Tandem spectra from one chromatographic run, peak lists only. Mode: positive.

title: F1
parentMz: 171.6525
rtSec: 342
data:
  62.928: 674
  64.926: 250
  67.054: 502
  69.069: 507
  70.065: 479
  71.048: 297
  71.085: 413
  73.028: 282
  77.038: 438
  79.053: 255
  81.069: 407
  87.044: 327
  88.075: 276
  89.059: 1000
  91.053: 829
  93.069: 245
  95.085: 351
  109.100: 231

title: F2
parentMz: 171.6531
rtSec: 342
data:
  62.928: 553
  67.054: 453
  69.069: 312
  70.065: 322
  71.048: 293
  71.085: 392
  73.028: 334
  77.038: 572
  79.054: 293
  81.069: 343
  85.100: 232
  87.042: 269
  88.075: 246
  89.059: 1000
  91.053: 924
  93.069: 317
  95.085: 367
  133.085: 259

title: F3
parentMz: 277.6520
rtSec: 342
data:
  62.928: 504
  64.927: 199
  65.038: 223
  67.053: 437
  69.069: 375
  70.065: 353
  71.048: 246
  71.085: 383
  73.028: 199
  77.038: 415
  79.053: 272
  81.069: 443
  83.085: 234
  87.044: 258
  88.075: 245
  89.059: 1000
  91.054: 818
  95.084: 239

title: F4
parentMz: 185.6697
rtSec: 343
data:
  62.928: 548
  65.038: 246
  67.054: 488
  69.069: 405
  70.065: 353
  71.049: 239
  71.085: 592
  73.028: 268
  77.038: 492
  79.054: 266
  81.069: 321
  85.100: 207
  87.043: 297
  89.059: 1000
  91.053: 872
  95.084: 323
  107.085: 207
  133.085: 256

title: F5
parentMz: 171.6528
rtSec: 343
data:
  62.928: 420
  64.927: 292
  67.053: 521
  69.069: 347
  70.065: 305
  71.049: 215
  71.084: 448
  77.038: 468
  79.053: 355
  81.069: 427
  83.084: 296
  85.101: 240
  87.043: 293
  89.059: 960
  91.053: 1000
  95.085: 273
  109.100: 266
  133.085: 232

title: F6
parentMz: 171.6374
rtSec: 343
data:
  62.922: 486
  67.047: 549
  69.063: 457
  70.059: 326
  71.042: 216
  71.078: 579
  73.020: 214
  77.030: 427
  79.046: 291
  81.061: 328
  83.077: 298
  85.092: 217
  87.035: 274
  89.051: 1000
  91.045: 787
  93.060: 230
  95.076: 305
  133.072: 210

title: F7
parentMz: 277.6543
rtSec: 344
data:
  62.928: 518
  65.038: 223
  67.053: 590
  69.069: 391
  70.065: 420
  71.049: 220
  71.085: 679
  73.027: 285
  77.038: 470
  79.054: 277
  81.069: 572
  85.101: 284
  87.043: 225
  88.075: 264
  89.059: 1000
  91.053: 756
  95.085: 467
  133.084: 281

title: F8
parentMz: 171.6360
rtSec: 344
data:
  62.922: 496
  64.920: 242
  67.047: 543
  69.063: 531
  70.058: 415
  71.078: 824
  73.021: 421
  77.030: 519
  79.045: 297
  81.061: 469
  83.077: 363
  85.092: 302
  87.035: 316
  89.050: 1000
  91.045: 790
  93.059: 265
  95.075: 388
  133.072: 258

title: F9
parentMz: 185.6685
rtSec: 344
data:
  62.929: 487
  64.926: 211
  67.054: 499
  69.069: 390
  70.065: 433
  71.048: 348
  71.085: 738
  73.028: 282
  77.038: 449
  79.054: 227
  81.069: 417
  83.085: 285
  85.100: 224
  87.044: 274
  89.059: 1000
  91.054: 605
  95.085: 421
  133.085: 269

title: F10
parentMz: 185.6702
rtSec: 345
data:
  62.928: 413
  67.054: 449
  69.069: 303
  70.065: 295
  71.049: 219
  71.085: 646
  73.028: 254
  77.038: 379
  79.054: 225
  81.069: 267
  83.085: 226
  85.100: 244
  87.043: 225
  89.059: 1000
  91.053: 447
  93.069: 218
  95.084: 238
  133.087: 212

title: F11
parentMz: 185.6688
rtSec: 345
data:
  62.928: 504
  64.926: 260
  67.054: 465
  69.069: 476
  70.064: 354
  71.048: 283
  71.085: 787
  73.028: 299
  77.038: 469
  79.053: 226
  81.069: 393
  83.084: 295
  85.101: 263
  87.044: 321
  89.059: 1000
  91.053: 598
  95.085: 344
  133.086: 314

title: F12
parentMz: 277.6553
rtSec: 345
data:
  62.928: 370
  67.054: 477
  69.069: 293
  70.065: 269
  71.049: 200
  71.085: 487
  73.028: 272
  77.038: 377
  79.054: 230
  81.069: 339
  83.085: 200
  85.101: 236
  87.044: 239
  88.074: 169
  89.059: 1000
  91.054: 426
  95.084: 237
  133.085: 220

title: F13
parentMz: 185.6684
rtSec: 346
data:
  62.929: 359
  67.054: 373
  69.070: 269
  70.065: 258
  71.049: 247
  71.085: 544
  73.028: 254
  77.038: 323
  79.054: 213
  81.069: 308
  83.085: 182
  85.100: 199
  87.044: 262
  89.059: 1000
  91.054: 378
  93.069: 175
  95.084: 280
  133.085: 220

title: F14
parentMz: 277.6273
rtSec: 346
data:
  62.922: 402
  64.920: 179
  67.047: 418
  69.063: 269
  70.058: 246
  71.042: 231
  71.078: 385
  73.020: 252
  77.030: 278
  79.045: 194
  81.062: 264
  83.076: 201
  85.092: 169
  87.035: 195
  89.050: 1000
  91.045: 309
  95.076: 195
  133.074: 237

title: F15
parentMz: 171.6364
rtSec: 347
data:
  62.923: 287
  64.921: 111
  65.032: 110
  67.047: 253
  69.063: 191
  70.058: 215
  71.042: 107
  71.078: 257
  77.031: 232
  79.047: 121
  81.062: 147
  83.078: 108
  85.093: 116
  87.035: 177
  89.051: 1000
  91.045: 244
  95.075: 112
  133.073: 220

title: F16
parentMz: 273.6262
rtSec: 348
data:
  62.928: 213
  64.926: 94
  65.038: 77
  67.054: 163
  69.069: 141
  70.064: 162
  71.085: 180
  73.028: 156
  77.038: 157
  79.054: 129
  81.069: 124
  87.043: 166
  89.059: 1000
  91.054: 213
  93.069: 110
  95.084: 123
  109.100: 95
  133.085: 260

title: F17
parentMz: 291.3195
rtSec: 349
data:
  60.080: 117
  62.928: 160
  67.054: 148
  69.070: 164
  70.065: 94
  71.048: 80
  71.085: 150
  73.027: 109
  77.038: 124
  79.053: 78
  81.069: 87
  83.084: 96
  87.043: 134
  89.059: 1000
  91.054: 126
  93.069: 68
  95.085: 79
  133.085: 217

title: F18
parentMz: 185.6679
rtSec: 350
data:
  60.080: 173
  62.928: 167
  67.054: 175
  69.069: 124
  70.065: 102
  71.048: 93
  71.085: 157
  73.028: 80
  77.038: 130
  79.053: 90
  81.069: 92
  83.085: 76
  87.044: 158
  89.059: 1000
  91.053: 130
  95.085: 73
  109.100: 84
  133.085: 236

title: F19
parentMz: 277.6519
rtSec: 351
data:
  60.080: 147
  62.928: 119
  67.054: 144
  69.069: 118
  70.065: 93
  71.048: 76
  71.085: 130
  73.028: 60
  77.038: 98
  79.054: 61
  81.069: 93
  83.085: 52
  87.043: 118
  89.059: 1000
  91.053: 100
  95.085: 73
  109.100: 72
  133.085: 180

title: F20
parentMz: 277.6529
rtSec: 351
data:
  60.080: 141
  62.928: 135
  67.054: 116
  69.069: 131
  70.065: 103
  71.048: 66
  71.085: 108
  77.038: 91
  79.054: 80
  81.069: 128
  87.043: 109
  88.075: 63
  89.059: 1000
  91.054: 89
  93.069: 74
  95.084: 81
  109.100: 82
  133.085: 208

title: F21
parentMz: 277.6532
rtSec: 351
data:
  60.080: 119
  62.928: 116
  67.054: 131
  69.070: 127
  70.065: 108
  71.084: 105
  73.028: 84
  77.038: 108
  79.053: 69
  81.069: 109
  83.085: 63
  85.101: 63
  87.043: 129
  89.059: 1000
  91.054: 93
  95.085: 109
  109.101: 82
  133.085: 178

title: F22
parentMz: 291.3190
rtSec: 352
data:
  60.080: 93
  62.928: 123
  67.054: 131
  69.069: 152
  70.065: 127
  71.048: 66
  71.085: 128
  73.028: 84
  77.038: 89
  79.054: 90
  81.069: 90
  83.085: 57
  85.100: 62
  87.043: 125
  89.059: 1000
  91.054: 71
  95.085: 83
  133.085: 168

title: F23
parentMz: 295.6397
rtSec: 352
data:
  60.080: 83
  62.928: 122
  64.926: 60
  67.054: 133
  69.069: 141
  70.065: 122
  71.085: 128
  73.028: 70
  77.038: 103
  79.054: 60
  81.069: 81
  87.043: 93
  89.059: 1000
  90.062: 58
  91.054: 102
  93.068: 64
  95.084: 65
  133.085: 149

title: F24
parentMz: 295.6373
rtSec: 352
data:
  62.928: 120
  65.038: 62
  67.054: 130
  69.069: 175
  70.064: 91
  71.048: 68
  71.085: 161
  73.028: 86
  77.038: 93
  79.054: 74
  81.069: 107
  83.084: 61
  87.043: 92
  89.059: 1000
  91.054: 109
  95.085: 74
  109.100: 62
  133.085: 141

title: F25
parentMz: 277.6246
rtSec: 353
data:
  62.922: 152
  67.047: 149
  69.063: 165
  70.058: 102
  71.041: 81
  71.078: 140
  73.021: 109
  77.031: 128
  79.046: 80
  81.061: 128
  83.077: 88
  85.092: 70
  87.034: 101
  89.050: 1000
  91.045: 96
  93.060: 71
  95.075: 79
  133.072: 148

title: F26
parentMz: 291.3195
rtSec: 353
data:
  60.044: 75
  62.928: 140
  67.054: 151
  69.069: 166
  70.064: 122
  71.049: 68
  71.085: 177
  73.028: 122
  77.038: 86
  79.053: 77
  81.069: 114
  83.085: 86
  87.043: 123
  89.059: 1000
  91.054: 84
  95.085: 103
  109.100: 68
  133.085: 148

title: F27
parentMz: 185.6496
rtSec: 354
data:
  62.922: 169
  67.047: 146
  69.063: 188
  70.058: 138
  71.041: 80
  71.078: 201
  73.021: 139
  77.030: 70
  79.046: 86
  81.061: 126
  83.076: 110
  85.092: 89
  87.035: 122
  89.050: 1000
  91.045: 111
  93.060: 84
  95.075: 111
  133.072: 167

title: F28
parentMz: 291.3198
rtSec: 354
data:
  62.928: 163
  64.927: 70
  67.053: 137
  69.069: 157
  70.065: 111
  71.048: 69
  71.085: 184
  73.028: 110
  77.038: 114
  79.053: 92
  81.069: 123
  83.085: 70
  85.100: 77
  87.043: 139
  89.059: 1000
  91.053: 140
  95.085: 131
  133.085: 155

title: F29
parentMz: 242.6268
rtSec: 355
data:
  62.928: 196
  64.926: 108
  67.054: 151
  69.069: 187
  70.065: 158
  71.049: 85
  71.085: 320
  73.028: 96
  77.038: 120
  81.069: 178
  83.085: 111
  85.100: 82
  87.043: 107
  89.059: 1000
  91.054: 137
  93.069: 74
  95.084: 123
  133.085: 136

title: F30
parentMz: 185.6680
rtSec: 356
data:
  62.929: 188
  67.054: 184
  69.070: 192
  70.066: 122
  71.048: 114
  71.085: 305
  73.028: 148
  77.038: 115
  79.053: 112
  81.069: 167
  83.085: 103
  85.100: 128
  87.044: 153
  89.059: 1000
  91.054: 159
  93.069: 104
  95.085: 127
  133.085: 154

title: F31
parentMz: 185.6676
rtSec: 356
data:
  62.929: 205
  67.054: 172
  69.069: 199
  70.065: 152
  71.049: 111
  71.085: 250
  73.028: 202
  77.038: 148
  79.054: 91
  81.069: 140
  83.084: 114
  85.100: 138
  87.044: 172
  89.059: 1000
  91.053: 116
  95.085: 134
  109.100: 101
  133.085: 177

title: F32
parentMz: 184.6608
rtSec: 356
data:
  60.044: 102
  62.928: 273
  64.926: 119
  67.054: 219
  69.069: 277
  70.065: 127
  71.049: 125
  71.085: 309
  73.028: 164
  77.038: 151
  79.054: 119
  81.069: 167
  83.085: 126
  87.043: 139
  89.059: 1000
  91.053: 113
  95.085: 154
  133.085: 207

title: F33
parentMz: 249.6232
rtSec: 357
data:
  62.929: 210
  64.927: 107
  67.054: 214
  69.069: 214
  70.065: 188
  71.048: 113
  71.085: 270
  73.028: 203
  77.038: 139
  79.053: 150
  81.069: 171
  87.044: 141
  89.059: 1000
  91.054: 158
  93.069: 103
  95.085: 138
  109.100: 123
  133.086: 160

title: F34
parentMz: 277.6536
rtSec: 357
data:
  62.928: 264
  67.053: 198
  69.069: 262
  70.065: 171
  71.085: 331
  73.028: 222
  77.038: 214
  79.054: 143
  81.069: 185
  83.085: 125
  85.100: 136
  87.043: 196
  89.059: 1000
  91.054: 173
  93.069: 131
  95.084: 171
  109.099: 125
  133.085: 157

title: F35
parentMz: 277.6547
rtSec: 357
data:
  62.928: 300
  64.926: 142
  67.053: 243
  69.069: 251
  70.064: 208
  71.049: 124
  71.085: 289
  73.028: 233
  77.038: 190
  79.054: 120
  81.069: 199
  83.085: 123
  85.100: 130
  87.043: 155
  89.059: 1000
  91.053: 200
  95.085: 151
  133.085: 171

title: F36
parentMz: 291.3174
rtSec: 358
data:
  62.928: 255
  64.926: 120
  67.054: 236
  69.069: 331
  70.065: 196
  71.048: 122
  71.085: 254
  73.028: 252
  77.037: 137
  79.054: 171
  81.069: 183
  85.100: 160
  87.044: 145
  89.059: 1000
  91.054: 143
  95.084: 147
  109.100: 126
  133.085: 179

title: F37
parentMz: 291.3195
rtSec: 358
data:
  62.928: 281
  67.054: 261
  69.069: 285
  70.065: 245
  71.049: 130
  71.085: 394
  73.028: 227
  77.038: 188
  79.054: 126
  81.069: 180
  83.085: 127
  85.101: 133
  87.044: 143
  89.059: 1000
  91.054: 156
  93.070: 138
  95.085: 157
  133.085: 209

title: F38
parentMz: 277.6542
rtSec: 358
data:
  62.929: 250
  67.053: 206
  69.069: 229
  70.065: 196
  71.048: 129
  71.085: 301
  73.028: 175
  77.038: 207
  79.053: 146
  81.069: 178
  83.085: 128
  85.100: 134
  87.043: 161
  89.059: 1000
  91.053: 157
  93.069: 122
  95.085: 200
  133.085: 177

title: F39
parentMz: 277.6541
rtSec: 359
data:
  62.929: 291
  64.927: 156
  67.054: 229
  69.069: 283
  70.065: 195
  71.048: 141
  71.085: 406
  73.028: 177
  73.064: 106
  77.038: 225
  81.069: 166
  83.085: 145
  85.101: 173
  87.044: 202
  89.059: 1000
  91.053: 191
  95.085: 162
  133.085: 173

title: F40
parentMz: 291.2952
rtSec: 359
data:
  62.923: 310
  64.920: 119
  67.047: 248
  69.064: 238
  70.059: 175
  71.043: 152
  71.079: 338
  73.022: 182
  77.031: 213
  79.047: 145
  81.062: 140
  83.077: 144
  85.093: 183
  87.036: 178
  89.051: 1000
  91.046: 155
  95.076: 143
  133.074: 175

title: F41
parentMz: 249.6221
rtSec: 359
data:
  62.928: 346
  67.054: 289
  69.069: 299
  70.065: 231
  71.049: 137
  71.085: 395
  73.028: 190
  77.038: 236
  79.053: 154
  81.069: 215
  83.084: 134
  85.100: 194
  87.043: 167
  89.059: 1000
  91.053: 213
  95.084: 201
  107.084: 125
  133.085: 198

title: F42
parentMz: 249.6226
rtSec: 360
data:
  62.928: 285
  64.927: 132
  67.054: 183
  69.069: 235
  70.065: 200
  71.048: 131
  71.085: 419
  73.028: 200
  77.038: 161
  79.054: 122
  81.069: 184
  85.101: 159
  87.043: 153
  89.059: 1000
  91.054: 151
  93.068: 114
  95.084: 182
  133.086: 133

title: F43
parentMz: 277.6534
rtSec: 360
data:
  62.929: 288
  64.926: 115
  67.054: 202
  69.069: 246
  70.065: 153
  71.048: 129
  71.085: 345
  73.028: 185
  77.038: 166
  79.054: 175
  81.069: 215
  83.084: 115
  85.101: 116
  87.043: 146
  89.059: 1000
  91.054: 180
  95.085: 166
  133.084: 170

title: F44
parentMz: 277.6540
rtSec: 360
data:
  62.929: 248
  64.927: 128
  67.054: 243
  69.069: 205
  70.065: 214
  71.085: 367
  73.028: 155
  77.038: 165
  79.054: 157
  81.069: 215
  83.085: 140
  85.100: 175
  87.043: 201
  89.059: 1000
  91.054: 181
  93.069: 113
  95.084: 164
  133.085: 228

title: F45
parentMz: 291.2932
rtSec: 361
data:
  62.923: 230
  67.047: 202
  69.063: 220
  70.059: 172
  71.042: 117
  71.078: 372
  73.021: 188
  77.031: 167
  81.061: 179
  83.077: 112
  85.093: 135
  87.035: 142
  88.067: 107
  89.051: 1000
  91.045: 154
  95.076: 151
  109.090: 116
  133.073: 170

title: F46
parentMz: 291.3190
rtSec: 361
data:
  62.928: 238
  64.926: 142
  67.054: 261
  69.070: 279
  70.065: 164
  71.049: 120
  71.085: 370
  73.028: 187
  77.038: 132
  79.054: 148
  81.069: 177
  83.085: 153
  85.100: 188
  87.044: 177
  89.059: 1000
  91.053: 183
  95.085: 154
  133.085: 209

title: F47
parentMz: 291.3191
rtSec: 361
data:
  62.929: 238
  67.054: 286
  69.069: 266
  70.065: 157
  71.049: 194
  71.085: 433
  73.028: 168
  77.038: 202
  79.054: 115
  81.069: 172
  83.085: 156
  85.101: 203
  87.043: 264
  89.059: 1000
  91.054: 195
  93.069: 126
  95.085: 185
  133.085: 203

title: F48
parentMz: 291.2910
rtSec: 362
data:
  60.039: 110
  62.922: 258
  67.047: 175
  69.062: 196
  70.058: 147
  71.078: 388
  73.021: 111
  77.031: 156
  79.046: 147
  81.061: 143
  85.093: 192
  87.035: 159
  88.066: 118
  89.051: 1000
  91.045: 138
  93.060: 124
  95.076: 135
  133.072: 160

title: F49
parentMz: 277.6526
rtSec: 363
data:
  60.044: 129
  62.928: 312
  67.054: 198
  69.069: 273
  70.065: 221
  71.049: 130
  71.085: 496
  73.027: 143
  73.064: 146
  77.038: 163
  81.069: 163
  83.085: 142
  85.100: 183
  87.043: 190
  89.059: 1000
  91.053: 134
  95.085: 173
  133.085: 212

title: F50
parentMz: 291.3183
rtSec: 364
data:
  60.044: 135
  62.928: 246
  67.053: 186
  69.069: 268
  70.065: 147
  71.049: 134
  71.085: 411
  73.028: 162
  77.038: 160
  79.053: 137
  81.069: 200
  83.085: 137
  87.043: 186
  88.074: 127
  89.059: 1000
  91.054: 178
  95.084: 203
  133.084: 177

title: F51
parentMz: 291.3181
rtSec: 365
data:
  62.928: 269
  64.927: 161
  67.054: 276
  69.069: 263
  70.065: 225
  71.048: 150
  71.085: 470
  73.028: 177
  77.038: 213
  79.053: 142
  81.069: 216
  83.085: 165
  85.101: 233
  87.043: 176
  89.059: 1000
  91.054: 242
  95.085: 210
  133.085: 188

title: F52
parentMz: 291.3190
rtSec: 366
data:
  62.928: 319
  64.927: 146
  67.054: 269
  69.070: 244
  70.065: 210
  71.049: 197
  71.085: 444
  73.028: 216
  77.038: 274
  81.069: 264
  83.085: 144
  85.101: 214
  87.043: 226
  89.059: 1000
  91.053: 225
  93.068: 144
  95.085: 213
  133.085: 255

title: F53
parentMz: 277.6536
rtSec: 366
data:
  60.044: 134
  62.928: 313
  67.054: 219
  69.069: 286
  70.064: 218
  71.049: 177
  71.085: 324
  73.028: 242
  77.038: 251
  79.054: 175
  81.069: 211
  85.101: 134
  87.043: 146
  89.059: 1000
  91.054: 153
  93.069: 155
  95.085: 202
  133.085: 263

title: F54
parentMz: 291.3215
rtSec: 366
data:
  62.928: 348
  67.054: 233
  69.069: 246
  70.065: 173
  71.049: 151
  71.085: 394
  73.028: 202
  77.038: 208
  81.069: 236
  83.084: 146
  85.101: 179
  87.044: 177
  89.059: 1000
  91.054: 201
  95.084: 224
  107.084: 143
  109.100: 145
  133.085: 233

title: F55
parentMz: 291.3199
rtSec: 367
data:
  62.929: 219
  64.926: 129
  67.053: 259
  69.069: 221
  70.065: 160
  71.048: 169
  71.085: 393
  73.028: 147
  77.038: 145
  81.069: 215
  83.085: 162
  85.101: 170
  87.044: 179
  89.059: 1000
  91.053: 131
  95.085: 190
  133.086: 239
  283.261: 137

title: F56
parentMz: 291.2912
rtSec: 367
data:
  60.038: 258
  62.922: 317
  67.047: 331
  69.062: 274
  70.058: 221
  71.041: 185
  71.078: 336
  73.021: 165
  77.031: 209
  79.045: 193
  81.061: 221
  83.077: 151
  85.092: 137
  87.035: 201
  89.050: 1000
  91.045: 188
  95.075: 142
  133.073: 219

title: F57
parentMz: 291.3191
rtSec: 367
data:
  60.044: 345
  62.928: 287
  67.053: 245
  69.069: 258
  70.065: 239
  71.085: 315
  73.028: 191
  77.038: 196
  79.053: 147
  81.069: 219
  83.085: 187
  85.100: 155
  87.043: 179
  89.059: 1000
  91.054: 193
  95.085: 204
  133.085: 198
  283.261: 165

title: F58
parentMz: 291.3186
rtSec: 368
data:
  60.044: 1000
  62.929: 309
  67.054: 233
  69.069: 215
  70.065: 223
  71.048: 158
  71.085: 425
  73.028: 162
  77.038: 313
  79.054: 170
  81.069: 214
  83.084: 126
  85.100: 168
  87.044: 233
  89.059: 901
  91.053: 236
  95.085: 218
  133.086: 227

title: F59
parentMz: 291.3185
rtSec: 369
data:
  60.044: 1000
  62.929: 203
  64.926: 96
  67.054: 166
  69.069: 158
  70.065: 115
  71.049: 104
  71.085: 249
  73.028: 132
  77.038: 220
  81.069: 155
  83.085: 124
  85.100: 135
  87.043: 114
  89.059: 716
  91.053: 165
  95.085: 125
  133.085: 168

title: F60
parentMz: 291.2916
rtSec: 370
data:
  60.038: 619
  62.922: 207
  67.047: 213
  69.062: 230
  70.058: 172
  71.042: 137
  71.078: 282
  73.021: 151
  77.030: 188
  79.045: 114
  81.061: 158
  83.077: 97
  87.035: 153
  89.050: 1000
  91.045: 113
  93.060: 99
  95.076: 180
  133.072: 209

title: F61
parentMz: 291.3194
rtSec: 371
data:
  60.044: 532
  62.929: 246
  67.053: 279
  69.069: 191
  70.065: 142
  71.048: 148
  71.085: 274
  73.028: 148
  77.038: 192
  79.054: 111
  81.069: 194
  83.085: 132
  85.101: 138
  87.043: 140
  89.059: 1000
  91.054: 155
  95.085: 155
  133.086: 285

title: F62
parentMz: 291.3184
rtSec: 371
data:
  60.044: 203
  62.928: 188
  67.054: 183
  69.069: 167
  70.065: 127
  71.049: 139
  71.085: 258
  73.027: 108
  77.038: 140
  79.053: 132
  81.069: 174
  85.100: 113
  87.044: 114
  89.059: 1000
  91.053: 122
  93.069: 94
  95.085: 122
  133.085: 271

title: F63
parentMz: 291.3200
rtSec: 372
data:
  60.044: 173
  62.928: 202
  64.926: 90
  67.054: 172
  69.069: 155
  70.065: 117
  71.049: 103
  71.085: 239
  73.028: 98
  77.038: 125
  81.069: 144
  83.085: 107
  85.100: 120
  87.043: 152
  89.059: 1000
  91.053: 127
  95.084: 120
  133.085: 219

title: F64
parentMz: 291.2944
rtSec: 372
data:
  60.039: 176
  62.923: 192
  64.921: 81
  67.048: 159
  69.063: 126
  70.059: 93
  71.043: 99
  71.079: 188
  73.021: 78
  77.031: 138
  79.047: 82
  81.062: 125
  85.093: 103
  87.036: 165
  89.052: 1000
  91.046: 100
  95.077: 132
  133.073: 208

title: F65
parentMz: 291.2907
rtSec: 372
data:
  60.038: 114
  62.922: 170
  67.047: 161
  69.062: 164
  70.057: 120
  71.041: 109
  71.078: 189
  73.020: 87
  77.030: 134
  79.046: 107
  81.061: 152
  83.077: 98
  85.092: 95
  87.034: 112
  89.050: 1000
  91.044: 101
  95.075: 114
  133.072: 226

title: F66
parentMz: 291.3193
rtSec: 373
data:
  60.044: 84
  62.928: 120
  64.927: 66
  67.053: 109
  69.069: 111
  70.065: 102
  71.049: 99
  71.085: 170
  73.027: 82
  77.038: 99
  81.069: 115
  83.085: 89
  85.100: 94
  87.043: 135
  89.059: 1000
  95.085: 117
  109.100: 70
  133.085: 223

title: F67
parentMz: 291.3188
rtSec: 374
data:
  60.044: 71
  62.928: 111
  67.054: 98
  69.069: 96
  70.065: 52
  71.049: 74
  71.085: 141
  73.028: 77
  77.038: 73
  81.069: 69
  85.100: 61
  87.043: 123
  89.059: 1000
  90.063: 57
  91.053: 75
  95.084: 75
  109.100: 53
  133.085: 213

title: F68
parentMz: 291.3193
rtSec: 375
data:
  60.044: 61
  62.928: 121
  67.054: 91
  69.069: 77
  70.065: 61
  71.049: 66
  71.085: 115
  73.028: 58
  77.038: 68
  81.069: 84
  83.085: 71
  85.101: 56
  87.044: 93
  89.059: 1000
  90.063: 59
  91.054: 62
  95.084: 75
  133.085: 189

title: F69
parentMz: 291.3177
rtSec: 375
data:
  60.044: 61
  62.928: 109
  67.054: 80
  69.069: 87
  70.065: 61
  71.049: 55
  71.085: 134
  73.028: 53
  77.038: 73
  79.053: 63
  81.069: 91
  85.101: 76
  87.044: 83
  89.059: 1000
  91.054: 84
  93.069: 56
  95.085: 75
  133.085: 208

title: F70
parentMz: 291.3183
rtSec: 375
data:
  60.043: 50
  62.928: 91
  64.926: 42
  67.054: 83
  69.069: 94
  70.065: 60
  71.049: 62
  71.085: 111
  73.028: 52
  77.038: 61
  79.054: 48
  81.070: 72
  87.043: 118
  89.059: 1000
  90.062: 43
  91.053: 53
  95.085: 67
  133.085: 163

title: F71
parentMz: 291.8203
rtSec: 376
data:
  62.928: 102
  64.927: 46
  67.053: 85
  69.069: 92
  70.065: 68
  71.048: 45
  71.085: 117
  73.027: 57
  77.038: 48
  79.053: 55
  81.069: 80
  83.085: 47
  85.100: 62
  87.043: 103
  89.059: 1000
  91.053: 63
  95.085: 52
  133.085: 193

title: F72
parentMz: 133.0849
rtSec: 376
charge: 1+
data:
  50.013: 860
  62.925: 1000
  64.925: 421

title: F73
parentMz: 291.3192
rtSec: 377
data:
  60.044: 42
  62.928: 86
  67.054: 74
  69.069: 83
  70.065: 45
  71.048: 45
  71.085: 115
  73.028: 47
  77.038: 60
  79.053: 42
  81.069: 49
  83.085: 45
  85.100: 58
  87.043: 90
  89.059: 1000
  90.062: 43
  95.084: 72
  133.085: 135

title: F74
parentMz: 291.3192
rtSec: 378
data:
  60.044: 50
  62.928: 96
  67.053: 81
  69.070: 83
  70.065: 53
  71.048: 49
  71.085: 113
  73.028: 54
  77.038: 49
  81.069: 74
  83.085: 54
  85.101: 51
  87.043: 97
  89.059: 1000
  90.063: 45
  91.054: 63
  95.085: 63
  133.085: 139

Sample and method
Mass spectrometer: 6540 Q-TOF LC/MS
Preparation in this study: Purified toxin standards analysed by reverse-phase LC-MS/MS on an Agilent 6540 Q-TOF.
Material: azaspiracid AZA-26
Run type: standard
Dataset: MetaboLights MTBLS599 - GNPS Marine toxins spectral database for dereplication purpose
Keywords: GNPS Metabolomics MetaboLights
Accession: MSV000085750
